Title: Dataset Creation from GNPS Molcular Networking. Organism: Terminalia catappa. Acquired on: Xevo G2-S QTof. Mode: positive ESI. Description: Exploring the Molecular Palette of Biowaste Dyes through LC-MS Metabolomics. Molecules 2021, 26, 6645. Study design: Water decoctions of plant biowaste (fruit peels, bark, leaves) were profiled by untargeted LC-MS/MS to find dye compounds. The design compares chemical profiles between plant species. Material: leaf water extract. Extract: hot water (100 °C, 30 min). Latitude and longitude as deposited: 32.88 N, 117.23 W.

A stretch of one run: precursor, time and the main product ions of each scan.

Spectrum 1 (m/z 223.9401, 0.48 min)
peaks <- data.frame(mz = c(108.967, 126.979, 138.974, 139.979, 140.968, 141.956, 142.955, 145.935, 154.967, 155.969, 156.965, 158.960, 166.957, 175.950, 182.964, 183.967, 184.965, 185.968, 186.949, 200.977, 201.979, 202.972),
  intensity = c(6, 6, 13, 8, 11, 11, 8, 8, 20, 8, 15, 5, 6, 5, 100, 29, 39, 6, 7, 18, 12, 6))

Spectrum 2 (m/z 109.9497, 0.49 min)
peaks <- data.frame(mz = c(53.015, 55.018, 66.018, 67.046, 68.018, 68.980, 69.983, 70.981, 71.949, 72.933, 78.042, 79.001, 81.032, 82.015, 84.942, 88.002, 95.951, 98.958, 100.953, 103.956),
  intensity = c(2, 4, 14, 3, 5, 100, 14, 27, 75, 8, 15, 6, 4, 3, 2, 4, 5, 6, 3, 5))

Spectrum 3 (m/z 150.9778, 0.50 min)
peaks <- data.frame(mz = c(66.017, 67.018, 68.013, 68.980, 69.979, 70.977, 71.951, 82.011, 110.007, 111.008, 112.004),
  intensity = c(33, 3, 4, 49, 5, 5, 2, 6, 100, 13, 14))

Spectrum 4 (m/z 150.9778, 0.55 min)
peaks <- data.frame(mz = c(66.018, 67.018, 68.015, 68.980, 69.981, 70.969, 71.951, 72.930, 82.011, 84.010, 88.964, 106.069, 108.907, 110.005, 111.008, 112.010, 113.961, 127.090, 128.016, 132.001, 134.059, 137.091),
  intensity = c(15, 9, 6, 19, 9, 4, 11, 4, 24, 4, 6, 4, 7, 100, 24, 24, 9, 4, 6, 4, 13, 6))

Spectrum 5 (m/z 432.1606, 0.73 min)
peaks <- data.frame(mz = c(85.029, 90.054, 91.058, 127.039, 145.047, 148.054, 163.065, 183.052, 252.109, 255.116, 260.108, 261.152, 264.073, 270.112, 271.084, 272.059, 273.079, 312.108, 325.113, 353.086, 354.110, 425.111),
  intensity = c(10, 100, 3, 14, 20, 4, 23, 4, 7, 8, 7, 5, 38, 3, 3, 9, 10, 3, 6, 13, 25, 3))

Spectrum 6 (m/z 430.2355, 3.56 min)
peaks <- data.frame(mz = c(205.123, 223.131, 224.135, 385.183, 386.196),
  intensity = c(4, 100, 8, 9, 2))

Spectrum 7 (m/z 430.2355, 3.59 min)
peaks <- data.frame(mz = c(109.027, 165.130, 205.123, 207.138, 223.137, 224.141, 225.153, 226.149, 251.181, 385.195, 386.192),
  intensity = c(2, 2, 5, 12, 100, 11, 10, 2, 2, 12, 2))

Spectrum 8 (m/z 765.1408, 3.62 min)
peaks <- data.frame(mz = c(453.017, 537.045, 603.004, 604.009, 605.016, 621.028, 622.033, 729.030, 747.056, 748.057),
  intensity = c(5, 4, 100, 17, 3, 11, 3, 6, 6, 3))

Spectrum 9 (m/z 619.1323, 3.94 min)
peaks <- data.frame(mz = c(153.017, 154.021, 213.040, 237.040, 261.036, 279.048, 280.054, 431.063, 449.076, 450.074),
  intensity = c(100, 3, 19, 8, 2, 29, 2, 2, 30, 4))

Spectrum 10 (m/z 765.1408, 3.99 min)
peaks <- data.frame(mz = c(603.009, 604.009, 621.018, 622.023, 729.041, 747.045),
  intensity = c(100, 14, 12, 2, 4, 5))

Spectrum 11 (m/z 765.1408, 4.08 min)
peaks <- data.frame(mz = c(453.013, 537.036, 603.009, 604.014, 605.005, 621.018, 729.041, 747.050),
  intensity = c(2, 2, 100, 16, 4, 14, 4, 6))

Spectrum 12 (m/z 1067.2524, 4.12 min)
peaks <- data.frame(mz = c(603.009, 604.014, 621.018, 622.054, 639.008, 729.035, 747.061, 765.058, 766.066, 767.063),
  intensity = c(27, 4, 10, 3, 3, 3, 6, 100, 22, 4))

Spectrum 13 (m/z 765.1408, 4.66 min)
peaks <- data.frame(mz = c(153.022, 453.017, 537.027, 603.004, 604.009, 605.016, 621.008, 622.028, 729.035, 747.045),
  intensity = c(3, 4, 3, 100, 14, 3, 11, 3, 4, 5))

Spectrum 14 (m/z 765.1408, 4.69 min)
peaks <- data.frame(mz = c(453.009, 537.045, 603.004, 604.009, 605.016, 621.013, 622.018, 729.047, 730.036, 747.045, 748.063),
  intensity = c(6, 4, 100, 17, 2, 10, 3, 3, 2, 6, 2))

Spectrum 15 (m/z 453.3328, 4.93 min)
peaks <- data.frame(mz = c(175.148, 177.165, 187.147, 189.162, 191.180, 201.163, 203.176, 205.158, 206.162, 215.174, 217.163, 219.173, 233.193, 235.169, 247.166, 249.184, 389.327, 407.330, 408.338, 409.339, 435.326, 453.335),
  intensity = c(2, 4, 6, 3, 2, 7, 4, 41, 4, 2, 2, 7, 2, 4, 2, 2, 2, 37, 7, 5, 7, 100))

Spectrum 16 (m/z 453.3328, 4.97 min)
peaks <- data.frame(mz = c(153.019, 163.148, 177.160, 187.153, 189.168, 191.137, 201.166, 202.165, 203.182, 205.158, 206.162, 213.168, 217.154, 219.179, 233.193, 235.172, 407.338, 408.330, 409.356, 423.333, 435.321, 453.335),
  intensity = c(5, 4, 14, 14, 5, 5, 16, 5, 10, 49, 12, 5, 5, 12, 5, 9, 37, 13, 9, 5, 11, 100))

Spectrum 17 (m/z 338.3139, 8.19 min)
peaks <- data.frame(mz = c(81.065, 83.086, 95.085, 97.101, 109.097, 111.115, 121.103, 123.113, 125.132, 128.114, 135.117, 137.132, 149.134, 163.148, 165.170, 184.167, 268.269, 301.092, 303.301, 304.310, 321.313, 322.330),
  intensity = c(13, 14, 17, 39, 15, 16, 17, 21, 12, 14, 17, 15, 14, 28, 16, 15, 11, 14, 41, 21, 100, 22))

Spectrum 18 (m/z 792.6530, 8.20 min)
peaks <- data.frame(mz = c(243.219, 259.211, 261.228, 323.256, 333.243, 335.259, 336.267, 337.277, 338.278, 394.861, 503.366, 505.379, 595.481, 596.470, 597.480, 613.490, 614.494, 615.508, 616.509, 757.527, 772.541, 774.573),
  intensity = c(3, 3, 4, 3, 5, 21, 6, 12, 3, 2, 4, 2, 7, 5, 5, 100, 31, 36, 4, 4, 2, 3))

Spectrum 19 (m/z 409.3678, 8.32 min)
peaks <- data.frame(mz = c(95.083, 109.099, 123.113, 135.117, 137.132, 149.131, 151.144, 163.143, 177.165, 189.165, 191.177, 193.196, 203.176, 215.174, 217.190, 229.193, 231.217, 257.229, 259.241, 260.243, 271.246, 285.255),
  intensity = c(35, 17, 19, 11, 100, 18, 12, 11, 14, 12, 13, 11, 17, 11, 16, 12, 14, 21, 54, 11, 27, 12))

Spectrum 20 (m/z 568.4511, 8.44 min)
peaks <- data.frame(mz = c(119.085, 145.104, 211.145, 338.263, 339.264, 430.320, 476.361, 477.362, 478.372),
  intensity = c(3, 4, 4, 25, 6, 5, 100, 26, 5))

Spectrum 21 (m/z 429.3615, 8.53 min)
peaks <- data.frame(mz = c(163.109, 165.088, 166.094, 205.123, 219.136),
  intensity = c(11, 100, 5, 6, 4))

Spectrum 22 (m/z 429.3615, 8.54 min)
peaks <- data.frame(mz = c(163.109, 165.088, 166.091, 205.123, 401.344, 411.362),
  intensity = c(11, 100, 4, 6, 3, 4))

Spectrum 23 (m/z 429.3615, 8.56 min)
peaks <- data.frame(mz = c(163.109, 165.088, 166.097, 205.120, 219.136, 411.358),
  intensity = c(9, 100, 5, 5, 4, 3))

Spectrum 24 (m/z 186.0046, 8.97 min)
peaks <- data.frame(mz = c(93.055, 106.063, 106.903, 147.929, 168.046),
  intensity = c(12, 100, 54, 38, 40))

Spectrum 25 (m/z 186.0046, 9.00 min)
peaks <- data.frame(mz = c(93.055, 106.063, 106.903, 147.929, 150.040, 168.048),
  intensity = c(15, 100, 56, 44, 5, 44))

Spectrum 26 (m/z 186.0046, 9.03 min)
peaks <- data.frame(mz = c(93.055, 106.063, 106.903, 147.932, 168.046),
  intensity = c(16, 100, 68, 51, 44))

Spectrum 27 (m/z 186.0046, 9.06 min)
peaks <- data.frame(mz = c(93.057, 106.063, 106.903, 147.932, 168.048),
  intensity = c(15, 100, 83, 57, 41))

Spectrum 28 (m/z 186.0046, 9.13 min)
peaks <- data.frame(mz = c(93.055, 106.063, 106.903, 147.929, 168.046),
  intensity = c(10, 80, 100, 69, 33))

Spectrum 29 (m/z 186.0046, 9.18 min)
peaks <- data.frame(mz = c(93.055, 106.063, 106.903, 147.929, 150.037, 168.046),
  intensity = c(9, 74, 100, 69, 4, 32))

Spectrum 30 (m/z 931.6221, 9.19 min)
peaks <- data.frame(mz = c(610.382, 652.176, 653.195, 654.184, 655.189, 656.179, 681.706, 794.666, 803.968),
  intensity = c(15, 16, 28, 100, 28, 22, 18, 15, 18))

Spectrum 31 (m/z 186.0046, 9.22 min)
peaks <- data.frame(mz = c(93.055, 106.063, 106.903, 147.929, 168.046),
  intensity = c(7, 66, 100, 69, 25))
